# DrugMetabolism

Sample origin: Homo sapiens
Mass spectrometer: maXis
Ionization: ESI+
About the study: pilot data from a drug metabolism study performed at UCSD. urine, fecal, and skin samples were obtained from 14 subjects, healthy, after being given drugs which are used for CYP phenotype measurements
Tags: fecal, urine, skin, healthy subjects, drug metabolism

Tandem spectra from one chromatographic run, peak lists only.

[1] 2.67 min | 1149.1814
mz_array: [1149.1689, 1146.7346, 1143.5156, 1141.9130, 1087.5428, 1077.1228, 917.6862, 636.2139, 562.2875, 217.0793]
intensity_array: [100, 22, 22, 23, 25, 24, 20, 21, 20, 18]

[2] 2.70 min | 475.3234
mz_array: [475.3222, 456.2488, 402.2766, 372.8918, 371.8116, 352.8890, 245.1874, 170.0881, 133.1075, 86.0971]
intensity_array: [100, 12, 13, 10, 10, 11, 10, 12, 12, 18]

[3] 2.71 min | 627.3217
mz_array: [627.3170, 625.3495, 625.0450, 624.0298, 564.8595, 507.9621, 386.9346, 356.8417, 333.9644, 326.1459]
intensity_array: [13, 7, 20, 100, 6, 6, 7, 6, 7, 6]

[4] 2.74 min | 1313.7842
mz_array: [1313.7767, 1311.8730, 1310.9542, 1306.1796, 1283.0530, 1282.4047, 1244.6333, 1037.6689, 644.0020, 383.1697]
intensity_array: [100, 23, 20, 21, 20, 22, 27, 21, 24, 20]

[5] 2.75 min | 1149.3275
mz_array: [1149.3186, 1145.8915, 1142.1971, 1130.6633, 1128.5116, 1127.9036, 991.3687, 848.4932, 643.9990, 215.1008]
intensity_array: [100, 26, 32, 23, 24, 24, 23, 27, 23, 24]

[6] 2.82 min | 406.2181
mz_array: [406.2223, 403.7160, 379.9991, 363.0967, 338.8689, 335.0853, 253.1131, 224.9161, 133.0892, 83.0502]
intensity_array: [100, 6, 8, 7, 7, 10, 9, 9, 10, 7]

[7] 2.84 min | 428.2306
mz_array: [428.2304, 417.2351, 360.2291, 338.1297, 304.9669, 284.9077, 249.0571, 226.9832, 218.0145, 175.1203]
intensity_array: [100, 6, 5, 5, 5, 6, 4, 5, 6, 5]

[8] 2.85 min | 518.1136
mz_array: [518.1167, 344.0770, 342.0809, 327.0647, 326.0674, 325.0765, 324.0710, 205.0345, 203.0412, 176.0270]
intensity_array: [100, 7, 31, 6, 26, 10, 91, 6, 7, 6]

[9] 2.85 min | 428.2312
mz_array: [428.2303, 425.7313, 413.1496, 402.2181, 368.1044, 332.1977, 312.8672, 232.9656, 158.9340, 144.0706]
intensity_array: [100, 12, 9, 7, 13, 7, 12, 7, 10, 8]

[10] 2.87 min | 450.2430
mz_array: [450.2417, 447.7317, 435.9405, 425.7247, 303.1357, 255.2112, 198.1179, 144.0739, 133.0677, 99.9903]
intensity_array: [100, 9, 3, 4, 4, 3, 3, 4, 3, 4]

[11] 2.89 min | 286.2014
mz_array: [286.1991, 265.0688, 228.1321, 227.1304, 185.9993, 144.1037, 143.1080, 133.1071, 97.1027, 85.0306]
intensity_array: [100, 5, 5, 22, 5, 5, 7, 5, 11, 18]

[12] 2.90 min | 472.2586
mz_array: [472.2559, 461.2668, 368.7335, 340.0228, 283.0894, 210.1146, 183.0127, 166.0893, 140.0655, 83.0258]
intensity_array: [100, 6, 7, 6, 6, 6, 5, 18, 11, 10]

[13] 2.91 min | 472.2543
mz_array: [472.2585, 469.7508, 370.0860, 351.1226, 324.9224, 296.8404, 232.1255, 166.0916, 155.1003, 133.0843]
intensity_array: [100, 7, 11, 10, 9, 8, 9, 8, 7, 11]

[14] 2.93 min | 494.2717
mz_array: [494.2718, 483.7794, 471.1842, 452.2240, 424.9292, 421.5043, 232.1369, 201.0551, 194.1562, 144.0785]
intensity_array: [100, 5, 9, 8, 8, 6, 5, 5, 5, 9]

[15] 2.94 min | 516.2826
mz_array: [516.2835, 498.9843, 474.9571, 406.2171, 373.2402, 371.0338, 345.0783, 289.0145, 221.1383, 188.0985]
intensity_array: [100, 8, 8, 7, 6, 6, 7, 6, 6, 8]

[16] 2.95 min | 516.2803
mz_array: [516.2831, 514.3046, 506.2945, 505.2806, 283.7158, 268.9727, 226.9729, 188.0946, 173.0315, 133.0849]
intensity_array: [100, 6, 6, 7, 7, 6, 6, 7, 7, 18]

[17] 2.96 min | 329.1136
mz_array: [329.1140, 313.0855, 303.0261, 294.1286, 280.1014, 270.1359, 266.0860, 260.1686, 182.0654, 120.0762]
intensity_array: [100, 24, 15, 22, 31, 27, 15, 16, 26, 17]

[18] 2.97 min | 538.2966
mz_array: [538.2957, 527.3121, 412.8316, 356.9019, 342.1939, 320.9786, 311.0095, 298.1604, 291.0383, 103.0206]
intensity_array: [100, 8, 6, 6, 6, 6, 6, 8, 6, 6]

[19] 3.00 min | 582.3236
mz_array: [582.3215, 579.2994, 477.0098, 443.5293, 438.0965, 406.8682, 369.1873, 339.0150, 308.9862, 188.1060]
intensity_array: [100, 11, 9, 13, 10, 10, 9, 9, 11, 10]

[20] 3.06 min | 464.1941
mz_array: [439.9039, 379.1075, 365.1428, 290.1693, 289.1637, 288.1590, 221.0840, 204.0725, 203.8927, 203.0706]
intensity_array: [9, 14, 7, 7, 17, 100, 8, 7, 9, 44]

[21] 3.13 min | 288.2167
mz_array: [288.2137, 283.0868, 265.0775, 229.1453, 221.0999, 155.0144, 127.1179, 98.9895, 85.0278, 81.0684]
intensity_array: [100, 5, 16, 6, 4, 5, 9, 4, 25, 5]

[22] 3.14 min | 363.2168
mz_array: [363.2206, 361.2318, 361.2016, 285.1894, 281.1866, 269.1991, 239.1367, 163.1080, 152.0719, 121.0670]
intensity_array: [100, 11, 20, 10, 12, 12, 9, 20, 10, 9]

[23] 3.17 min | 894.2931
mz_array: [894.2916, 890.8380, 767.1176, 739.3605, 713.9357, 555.7424, 540.2710, 443.2616, 279.1697, 274.0803]
intensity_array: [100, 11, 21, 12, 10, 10, 10, 11, 10, 11]

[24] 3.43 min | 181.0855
mz_array: [181.0836, 165.0364, 164.0819, 163.0753, 159.9709, 125.1528]
intensity_array: [100, 5, 8, 34, 14, 10]

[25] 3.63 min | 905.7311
mz_array: [880.2610, 870.4718, 840.3972, 226.1201, 222.1590, 217.0812, 207.1122, 159.0910, 129.1005, 120.0803]
intensity_array: [43, 47, 41, 39, 40, 59, 50, 100, 64, 89]

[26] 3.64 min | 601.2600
mz_array: [601.2566, 425.0552, 411.1252, 303.1339, 302.1292, 301.2105, 300.1430, 299.1389, 286.1149, 271.1327]
intensity_array: [20, 9, 8, 25, 7, 8, 15, 100, 7, 6]

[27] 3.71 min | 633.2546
mz_array: [633.2563, 430.1679, 429.1649, 427.1519, 327.1340, 300.1387, 299.1396, 273.1208, 255.1136, 227.1191]
intensity_array: [100, 6, 14, 13, 7, 12, 55, 6, 11, 7]

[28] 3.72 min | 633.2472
mz_array: [573.0686, 543.1808, 508.7828, 429.1606, 299.1379, 286.1327, 244.9998, 220.0554, 213.1002, 138.0457]
intensity_array: [77, 49, 63, 41, 100, 53, 45, 47, 41, 43]

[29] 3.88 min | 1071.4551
mz_array: [1068.2344, 1065.7830, 965.5451, 574.2828, 288.1553, 270.1503, 234.1245, 187.1101, 169.0948, 136.0751]
intensity_array: [24, 31, 22, 43, 100, 23, 25, 31, 23, 30]

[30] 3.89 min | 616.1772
mz_array: [616.1788, 614.1737, 558.1680, 557.1677, 498.1464, 475.9994, 455.9867, 413.9716, 393.9742, 331.9541]
intensity_array: [100, 6, 4, 15, 10, 2, 5, 4, 3, 4]

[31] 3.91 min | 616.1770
mz_array: [616.1765, 614.1800, 559.1802, 558.1649, 557.1629, 555.1711, 499.1502, 498.1490, 497.1495, 496.1529]
intensity_array: [100, 7, 1, 6, 15, 1, 2, 8, 1, 1]

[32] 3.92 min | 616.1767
mz_array: [616.1774, 614.1811, 559.1632, 558.1663, 557.1630, 555.1672, 499.1503, 498.1487]
intensity_array: [100, 7, 1, 6, 16, 1, 3, 9]

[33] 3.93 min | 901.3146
mz_array: [901.3110, 618.1784, 617.1811, 616.1754, 614.1798, 558.1650, 557.1616]
intensity_array: [5, 12, 43, 100, 7, 4, 7]

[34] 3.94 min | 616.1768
mz_array: [616.1776, 614.1814, 559.1684, 558.1666, 557.1621, 555.1697, 543.1343, 499.1519, 498.1484]
intensity_array: [100, 6, 1, 6, 14, 1, 1, 2, 7]

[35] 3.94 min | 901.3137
mz_array: [618.1854, 617.1781, 616.1757, 614.1852, 558.1652, 557.1627]
intensity_array: [11, 33, 100, 7, 6, 7]

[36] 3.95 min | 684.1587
mz_array: [657.1725, 656.1708, 654.1766, 638.1648, 636.5361, 595.1853, 594.1523, 522.1411, 521.1348, 129.1035]
intensity_array: [45, 100, 13, 15, 11, 14, 25, 21, 21, 11]

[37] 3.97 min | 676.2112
mz_array: [618.1886, 617.2476, 617.1831, 616.1757, 614.1883, 558.1637, 557.1650, 522.0257, 498.1529]
intensity_array: [11, 4, 37, 100, 8, 11, 25, 4, 9]

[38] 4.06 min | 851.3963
mz_array: [849.6712, 849.2077, 836.6774, 829.4294, 816.8240, 789.5247, 672.3732, 628.8932, 437.1920, 86.0960]
intensity_array: [20, 20, 21, 25, 23, 21, 23, 19, 100, 18]

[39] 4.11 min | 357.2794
mz_array: [357.2825, 321.2451, 260.0529, 229.1935, 215.1821, 195.1452, 187.1471, 161.1344, 149.1341, 135.1198]
intensity_array: [100, 11, 10, 10, 22, 8, 10, 8, 10, 8]

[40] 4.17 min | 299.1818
mz_array: [273.9181, 266.2644, 249.2179, 188.1470, 133.1024]
intensity_array: [89, 66, 47, 100, 82]

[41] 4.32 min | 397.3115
mz_array: [380.3134, 379.3169, 351.2551, 273.0483, 237.1780, 171.1201, 119.0868, 105.0671, 95.0897, 81.0700]
intensity_array: [30, 100, 24, 37, 24, 25, 44, 24, 33, 25]

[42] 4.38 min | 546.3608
mz_array: [546.3561, 506.0605, 462.8506, 444.9216, 368.8899, 258.1108, 217.1179, 184.0726, 105.1111, 104.1086]
intensity_array: [100, 8, 8, 10, 8, 14, 10, 39, 8, 24]

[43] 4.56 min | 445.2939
mz_array: [445.2917, 427.2994, 399.2897, 283.2394, 272.2093, 271.2054, 254.2001, 253.1942, 171.1156, 157.0971]
intensity_array: [91, 5, 8, 5, 27, 100, 6, 47, 5, 6]

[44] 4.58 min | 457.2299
mz_array: [457.2284, 439.3307, 361.2777, 338.2764, 289.9840, 282.1943, 173.0206, 165.0919, 155.0140, 129.1702]
intensity_array: [100, 11, 14, 11, 11, 11, 19, 15, 15, 12]

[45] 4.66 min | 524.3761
mz_array: [521.3368, 475.2254, 329.2464, 274.9296, 258.1134, 221.1481, 185.0791, 184.0735, 184.0294, 109.1022]
intensity_array: [15, 8, 17, 8, 8, 10, 11, 100, 8, 7]

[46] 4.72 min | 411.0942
mz_array: [411.0946, 409.2931, 409.2378, 369.2151, 357.2798, 339.2650, 147.0791, 130.0490, 83.0242, 80.9485]
intensity_array: [100, 2, 1, 1, 1, 1, 1, 1, 1, 1]

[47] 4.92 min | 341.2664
mz_array: [341.2699, 323.2511, 312.7354, 311.3098, 283.2561, 271.1673, 259.8167, 194.1984, 187.1465, 131.9284]
intensity_array: [100, 10, 10, 7, 10, 14, 7, 10, 10, 8]

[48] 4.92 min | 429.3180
mz_array: [429.3178, 413.2131, 340.1085, 329.2052, 311.2926, 263.1621, 226.9422, 226.1872, 217.1936, 129.0647]
intensity_array: [100, 11, 12, 10, 28, 12, 9, 9, 9, 15]

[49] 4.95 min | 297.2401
mz_array: [297.2395, 295.3120, 263.2333, 255.2198, 229.0023, 160.9621, 151.1475, 137.1251, 127.1114, 97.1012]
intensity_array: [100, 8, 6, 7, 7, 7, 6, 6, 9, 6]

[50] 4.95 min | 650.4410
mz_array: [650.4488, 648.9341, 647.4301, 617.2052, 609.2876, 541.2121, 484.7336, 306.0411, 245.0766, 184.0738]
intensity_array: [58, 11, 14, 12, 9, 9, 10, 9, 9, 100]

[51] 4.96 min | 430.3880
mz_array: [430.3925, 413.2769, 409.1606, 408.2327, 313.3039, 312.3008, 311.2911, 294.9951, 197.1317, 95.0840]
intensity_array: [57, 28, 13, 13, 34, 16, 100, 14, 15, 16]

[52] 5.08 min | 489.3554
mz_array: [489.3510, 487.3368, 487.1065, 486.1169, 473.3546, 437.3454, 374.3470, 344.1737, 281.2574, 212.1002]
intensity_array: [100, 78, 36, 17, 37, 25, 15, 15, 19, 14]

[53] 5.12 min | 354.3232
mz_array: [354.3225, 349.3181, 333.3068, 332.3069, 331.3034, 313.2959, 295.2847, 147.0835, 117.0728, 99.0669]
intensity_array: [35, 17, 17, 33, 100, 19, 16, 21, 17, 10]

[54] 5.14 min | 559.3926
mz_array: [559.4003, 557.3853, 533.1142, 526.1601, 395.3545, 391.2887, 303.2253, 298.7067, 251.0752, 123.1162]
intensity_array: [100, 29, 13, 10, 13, 12, 11, 12, 11, 11]

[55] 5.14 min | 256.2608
mz_array: [219.9595, 213.1633, 199.1441, 196.9879, 161.1311, 159.1382, 159.1176, 143.0880, 97.1050]
intensity_array: [79, 82, 84, 84, 97, 92, 55, 87, 100]

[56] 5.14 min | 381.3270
mz_array: [381.3266, 365.3171, 364.3462, 363.3244, 347.3065, 332.9852, 325.1434, 321.2498, 241.1966, 109.0453]
intensity_array: [100, 12, 7, 8, 9, 6, 8, 7, 7, 7]

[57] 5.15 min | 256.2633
mz_array: [256.2613, 237.2167, 219.2043, 213.8961, 210.0074, 199.1623, 167.0287, 137.1328, 83.0833, 81.0696]
intensity_array: [100, 4, 4, 4, 4, 4, 4, 4, 8, 4]

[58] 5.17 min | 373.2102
mz_array: [373.2081, 350.7657, 335.2985, 314.1598, 285.1772, 219.1415, 189.0161, 135.1194, 134.1045, 123.1179]
intensity_array: [100, 7, 8, 11, 7, 8, 6, 7, 7, 7]

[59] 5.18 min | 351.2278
mz_array: [351.2318, 331.2480, 329.1111, 311.1613, 311.1297, 295.2812, 153.0023, 127.0929, 114.1023, 99.0625]
intensity_array: [100, 8, 5, 6, 6, 6, 6, 5, 6, 10]

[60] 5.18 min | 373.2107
mz_array: [373.2079, 371.1793, 368.8748, 364.2499, 283.2670, 206.0857, 201.9678, 174.0777, 163.1462, 85.0668]
intensity_array: [100, 15, 6, 6, 10, 8, 9, 10, 10, 8]

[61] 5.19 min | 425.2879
mz_array: [425.2887, 409.3656, 367.3796, 269.1257, 247.0423, 239.0947, 234.0327, 209.0669, 169.0266, 167.1044]
intensity_array: [100, 3, 3, 3, 3, 3, 3, 3, 3, 3]

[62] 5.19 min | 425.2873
mz_array: [425.2902, 381.3294, 376.1518, 301.1095, 263.2365, 263.0473, 262.2759, 207.1725, 199.0331, 95.0870]
intensity_array: [100, 10, 6, 5, 5, 8, 5, 6, 9, 7]

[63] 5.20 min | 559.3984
mz_array: [559.3960, 557.3891, 503.2940, 500.1700, 499.0454, 337.2381, 331.1685, 295.1573, 221.2168, 210.1556]
intensity_array: [100, 23, 8, 7, 8, 7, 10, 10, 9, 10]

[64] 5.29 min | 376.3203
mz_array: [376.3174, 337.1700, 336.1753, 334.1644, 274.0629, 253.0655, 233.1443, 181.1452, 117.0707, 95.0855]
intensity_array: [100, 8, 4, 5, 4, 4, 4, 4, 5, 4]

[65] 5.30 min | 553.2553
mz_array: [553.2546, 551.6307, 550.6325, 515.3339, 421.2092, 325.2108, 301.9807, 263.2467, 135.1161, 107.9644]
intensity_array: [100, 50, 28, 17, 16, 27, 15, 14, 17, 12]

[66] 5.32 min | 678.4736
mz_array: [678.4719, 644.3438, 609.8376, 539.9692, 280.2414, 258.8068, 245.1482, 209.0610, 185.0816, 184.0733]
intensity_array: [33, 7, 7, 8, 8, 9, 9, 8, 10, 100]

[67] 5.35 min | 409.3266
mz_array: [409.3311, 407.2876, 407.1984, 407.1632, 389.3400, 389.3025, 325.1384, 289.2183, 253.2037, 189.1143]
intensity_array: [100, 12, 12, 10, 14, 10, 12, 9, 9, 11]

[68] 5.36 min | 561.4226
mz_array: [559.5189, 559.3920, 543.3980, 459.3653, 340.2555, 339.2469, 337.2354, 310.3070, 309.3366, 299.3048]
intensity_array: [19, 100, 25, 15, 17, 56, 21, 22, 16, 33]

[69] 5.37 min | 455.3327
mz_array: [455.3318, 439.3787, 436.3990, 407.3947, 298.1942, 264.0326, 258.0961, 251.1291, 247.2474, 188.9458]
intensity_array: [100, 4, 5, 5, 10, 5, 5, 4, 5, 6]

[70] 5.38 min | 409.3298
mz_array: [409.3304, 407.2419, 394.3615, 373.3366, 370.8311, 329.3235, 322.8261, 279.2311, 238.9076, 209.2224]
intensity_array: [100, 7, 7, 8, 6, 6, 7, 6, 6, 6]

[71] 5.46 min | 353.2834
mz_array: [331.3009, 313.2928, 182.1991, 156.9950, 133.0916, 129.0722, 129.0386, 113.1394, 97.1030, 95.0153]
intensity_array: [100, 52, 21, 19, 20, 58, 27, 25, 33, 25]

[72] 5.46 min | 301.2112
mz_array: [301.2129, 299.3503, 284.2886, 276.2555, 259.2514, 258.2599, 257.2401, 240.2153, 238.2266, 113.1326]
intensity_array: [100, 8, 7, 13, 9, 12, 8, 8, 6, 7]

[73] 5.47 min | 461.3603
mz_array: [461.3586, 459.4116, 459.3575, 417.3864, 369.3470, 331.2308, 305.2115, 287.2706, 179.1058, 83.0874]
intensity_array: [100, 6, 18, 6, 9, 7, 6, 6, 7, 7]

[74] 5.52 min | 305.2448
mz_array: [305.2421, 303.1829, 284.8585, 231.0244, 137.1296, 105.0698]
intensity_array: [100, 11, 7, 4, 10, 8]

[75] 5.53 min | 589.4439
mz_array: [589.4445, 587.5506, 587.4247, 586.4092, 573.4525, 389.3433, 361.2316, 339.2475, 337.2326, 277.2161]
intensity_array: [96, 100, 22, 9, 7, 6, 6, 30, 7, 6]

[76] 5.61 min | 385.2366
mz_array: [385.2387, 383.3309, 383.2906, 346.0420, 338.3434, 311.1447, 288.1337, 275.0268, 211.0943, 204.9769]
intensity_array: [100, 19, 7, 7, 16, 7, 7, 7, 12, 7]

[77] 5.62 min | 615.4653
mz_array: [615.4597, 613.4437, 599.4564, 597.4380, 340.2560, 339.2471, 338.2327, 337.2366, 336.2212, 335.2207]
intensity_array: [100, 11, 2, 1, 1, 1, 2, 4, 2, 7]

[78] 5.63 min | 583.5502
mz_array: [583.5439, 581.3802, 581.3304, 567.4103, 562.4984, 514.4653, 299.1376, 279.2409, 145.0965, 133.1022]
intensity_array: [100, 57, 71, 53, 56, 45, 62, 52, 45, 44]

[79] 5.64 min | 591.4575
mz_array: [591.4586, 589.5590, 589.4435, 588.5532, 577.4879, 575.4675, 559.4725, 558.4654, 405.3715, 279.2319]
intensity_array: [100, 22, 72, 29, 29, 83, 21, 18, 29, 27]

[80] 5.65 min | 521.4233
mz_array: [521.4177, 519.3978, 518.3919, 504.4132, 503.4080, 469.4019, 405.3734, 391.3546, 327.2770, 109.0990]
intensity_array: [38, 36, 34, 68, 100, 24, 24, 30, 19, 21]

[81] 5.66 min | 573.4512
mz_array: [571.4366, 559.4603, 558.4582, 557.4580, 556.4454, 555.4501, 539.3687, 461.3584, 279.2337, 171.1030]
intensity_array: [40, 30, 34, 100, 40, 54, 31, 36, 82, 38]

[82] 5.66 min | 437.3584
mz_array: [437.3606, 402.4084, 401.3445, 391.3462, 367.3308, 282.8668, 260.2179, 235.1643, 179.1493, 150.0658]
intensity_array: [100, 5, 8, 7, 5, 6, 5, 5, 5, 6]

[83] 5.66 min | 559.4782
mz_array: [559.4736, 557.5556, 557.4601, 557.3849, 556.4604, 541.4492, 415.3502, 339.2401, 239.9447, 187.1070]
intensity_array: [92, 13, 100, 24, 18, 13, 17, 16, 12, 16]

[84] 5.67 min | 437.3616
mz_array: [437.3595, 435.3184, 393.3644, 391.3640, 306.1454, 263.2442, 247.9607, 245.2287, 233.2227, 212.9944]
intensity_array: [100, 5, 6, 5, 4, 5, 4, 5, 4, 5]

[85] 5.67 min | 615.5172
mz_array: [613.4417, 339.2517, 337.2358, 336.2196, 335.2178, 333.2067, 299.2574, 281.2489, 263.2394, 245.2261]
intensity_array: [100, 17, 70, 15, 86, 17, 59, 50, 32, 19]

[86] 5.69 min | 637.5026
mz_array: [637.5019, 635.4818, 635.4041, 634.4760, 616.4567, 361.2317, 359.2205, 357.2032, 339.2388, 319.2365]
intensity_array: [100, 31, 12, 12, 4, 5, 9, 6, 4, 5]

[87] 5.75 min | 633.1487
mz_array: [633.1482, 631.4410, 447.1200, 373.1003, 372.1035, 357.0644, 356.0704, 355.0692, 353.2329, 285.0088]
intensity_array: [100, 6, 3, 4, 5, 7, 6, 9, 3, 4]

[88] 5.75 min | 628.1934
mz_array: [373.0967, 372.1057, 371.1008, 357.0635, 356.0716, 355.0703, 299.0660, 297.0828, 281.0497, 223.0663]
intensity_array: [14, 23, 100, 21, 24, 87, 15, 18, 17, 47]

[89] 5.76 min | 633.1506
mz_array: [633.1509, 631.4522, 447.1143, 373.0976, 371.1004, 358.0654, 357.0679, 337.1677, 299.0809, 224.0688]
intensity_array: [100, 3, 4, 10, 8, 3, 4, 3, 2, 3]

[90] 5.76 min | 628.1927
mz_array: [373.0963, 372.1001, 371.1041, 356.0686, 355.0703, 343.0981, 331.0990, 299.0591, 281.0495, 223.0639]
intensity_array: [28, 27, 93, 52, 100, 23, 27, 22, 26, 54]

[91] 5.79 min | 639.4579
mz_array: [639.4576, 637.4962, 637.4475, 636.4859, 362.2337, 361.2297, 360.2171, 359.2180, 357.2042, 323.1020]
intensity_array: [100, 5, 8, 2, 3, 9, 6, 34, 4, 4]

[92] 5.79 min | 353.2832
mz_array: [353.2854, 336.3319, 331.3035, 331.2326, 312.1700, 295.2809, 294.2610, 238.9613, 95.0852, 75.0255]
intensity_array: [100, 11, 28, 11, 12, 18, 14, 11, 12, 11]

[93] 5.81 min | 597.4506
mz_array: [597.4476, 595.4312, 594.4794, 578.4850, 577.4822, 560.4797, 559.4702, 435.3476, 391.3570, 279.2324]
intensity_array: [100, 67, 28, 29, 78, 33, 69, 51, 32, 32]

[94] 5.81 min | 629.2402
mz_array: [629.2358, 627.4484, 626.4092, 393.1934, 371.1041, 344.1043, 343.1028, 332.1053, 331.1007, 223.0603]
intensity_array: [61, 26, 12, 18, 20, 14, 49, 16, 100, 15]

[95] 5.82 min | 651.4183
mz_array: [651.4128, 649.5236, 649.4388, 649.4078, 619.4252, 614.4444, 375.1927, 373.1646, 372.1734, 371.1762]
intensity_array: [100, 18, 22, 19, 18, 17, 18, 36, 27, 49]

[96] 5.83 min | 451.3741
mz_array: [451.3749, 449.3664, 449.2789, 432.3785, 431.3832, 389.3862, 184.1439, 181.1235, 151.1517, 137.1353]
intensity_array: [100, 6, 5, 4, 6, 4, 5, 8, 4, 6]

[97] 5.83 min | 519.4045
mz_array: [517.4290, 517.3801, 503.4393, 303.2269, 280.1907, 240.1549, 239.1613, 237.1465, 179.1399, 123.1155]
intensity_array: [7, 13, 7, 17, 9, 7, 100, 8, 9, 12]

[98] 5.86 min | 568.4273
mz_array: [568.4294, 477.3730, 476.3568, 282.2767, 191.1398, 184.1246, 175.1480, 171.1177, 133.1033, 119.0841]
intensity_array: [100, 17, 43, 14, 15, 18, 12, 25, 15, 19]

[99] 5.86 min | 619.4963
mz_array: [619.4890, 617.4755, 540.0042, 339.2499, 337.2338]
intensity_array: [57, 100, 8, 17, 12]

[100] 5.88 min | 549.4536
mz_array: [547.4254, 546.4503, 533.4528, 532.4528, 531.4386, 529.4339, 295.2034, 285.2215, 249.2265, 165.1641]
intensity_array: [82, 51, 74, 61, 100, 45, 37, 45, 47, 36]

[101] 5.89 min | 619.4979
mz_array: [619.4901, 617.4750, 616.4650, 540.0081, 477.9896, 339.2505, 337.2337]
intensity_array: [85, 100, 6, 17, 5, 18, 20]

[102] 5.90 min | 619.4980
mz_array: [619.4928, 617.4761, 540.0040, 339.2501, 337.2351]
intensity_array: [83, 100, 9, 19, 13]

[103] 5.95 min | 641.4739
mz_array: [641.4733, 639.4570, 638.6038, 496.5230, 362.2317, 361.2327, 359.2136, 325.2352, 247.0941, 195.1717]
intensity_array: [100, 46, 4, 4, 15, 81, 14, 4, 6, 4]

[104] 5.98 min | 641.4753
mz_array: [641.4725, 639.4587, 380.2423, 363.2298, 362.2309, 361.2320, 359.2158, 325.2088, 262.9724, 205.1980]
intensity_array: [100, 19, 3, 3, 9, 55, 7, 4, 3, 3]

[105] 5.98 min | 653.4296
mz_array: [653.4279, 394.1985, 393.1964, 392.2000, 391.1986, 375.1840, 373.1848, 371.1736, 299.2581, 281.2473]
intensity_array: [36, 11, 42, 24, 100, 20, 33, 16, 16, 16]

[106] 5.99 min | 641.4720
mz_array: [641.4740, 639.4523, 622.3462, 602.4211, 587.2979, 362.2377, 361.2299, 360.2101, 359.2144]
intensity_array: [100, 18, 2, 3, 2, 16, 58, 2, 5]

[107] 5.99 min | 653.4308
mz_array: [653.4301, 619.4271, 394.1906, 393.1931, 392.1979, 391.1996, 389.1823, 373.1868, 371.1737, 281.2438]
intensity_array: [34, 14, 9, 39, 18, 100, 20, 23, 21, 11]

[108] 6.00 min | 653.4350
mz_array: [653.4301, 393.1935, 392.2082, 391.1985, 389.1850, 375.1930, 373.1871, 371.1673, 299.2639, 263.2366]
intensity_array: [38, 38, 18, 100, 18, 14, 24, 26, 20, 12]

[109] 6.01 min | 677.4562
mz_array: [674.5142, 643.4553, 642.4727, 641.4717, 640.4697, 639.4547, 633.3826, 421.2189, 361.2313, 337.1799]
intensity_array: [6, 7, 45, 100, 9, 18, 5, 4, 45, 5]

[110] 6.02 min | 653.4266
mz_array: [653.4303, 619.4297, 393.1934, 392.1935, 391.2001, 374.1892, 373.1875, 371.1725, 299.2572, 281.2502]
intensity_array: [33, 14, 32, 18, 100, 19, 28, 21, 23, 27]

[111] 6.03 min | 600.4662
mz_array: [600.4690, 598.4509, 597.4476, 580.5046, 579.5028, 562.4985, 561.4930, 299.2575, 281.2502, 207.1782]
intensity_array: [52, 72, 100, 60, 60, 41, 60, 40, 33, 19]

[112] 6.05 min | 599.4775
mz_array: [597.4556, 581.5165, 579.5001, 562.4924, 561.4878, 407.3889, 299.2628, 281.2490, 263.2368, 139.1098]
intensity_array: [76, 22, 90, 27, 100, 20, 33, 41, 26, 27]

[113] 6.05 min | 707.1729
mz_array: [707.1676, 642.4950, 641.4761, 431.0901, 429.0826, 373.0977, 360.0362, 358.0725, 356.0664, 299.0575]
intensity_array: [100, 3, 5, 4, 3, 5, 4, 4, 5, 3]

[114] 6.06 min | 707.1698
mz_array: [707.1694, 641.4623, 447.1190, 373.0996, 372.1022, 371.0984, 357.0670, 355.0810, 343.0149, 297.0833]
intensity_array: [100, 3, 3, 2, 2, 2, 4, 3, 3, 2]

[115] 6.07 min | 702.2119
mz_array: [663.4574, 445.1186, 429.0911, 372.0980, 371.1022, 356.0722, 355.0685, 299.0603, 297.0834, 223.0628]
intensity_array: [41, 47, 53, 38, 100, 33, 94, 39, 39, 44]

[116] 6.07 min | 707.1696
mz_array: [707.1685, 374.0998, 373.0932, 372.1037, 371.1035, 361.0269, 358.0638, 357.0691, 356.0693, 223.0609]
intensity_array: [100, 2, 2, 4, 4, 2, 2, 3, 2, 6]

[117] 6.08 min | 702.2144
mz_array: [663.4522, 445.1208, 429.0886, 372.0973, 371.1032, 356.0691, 355.0697, 299.0601, 297.0831, 223.0628]
intensity_array: [36, 53, 43, 30, 67, 40, 100, 30, 32, 46]

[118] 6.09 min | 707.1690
mz_array: [707.1686, 446.1208, 445.1361, 431.0950, 373.1060, 372.0991, 357.0698, 356.0643, 225.0558, 223.0642]
intensity_array: [100, 4, 2, 3, 3, 5, 5, 3, 2, 3]
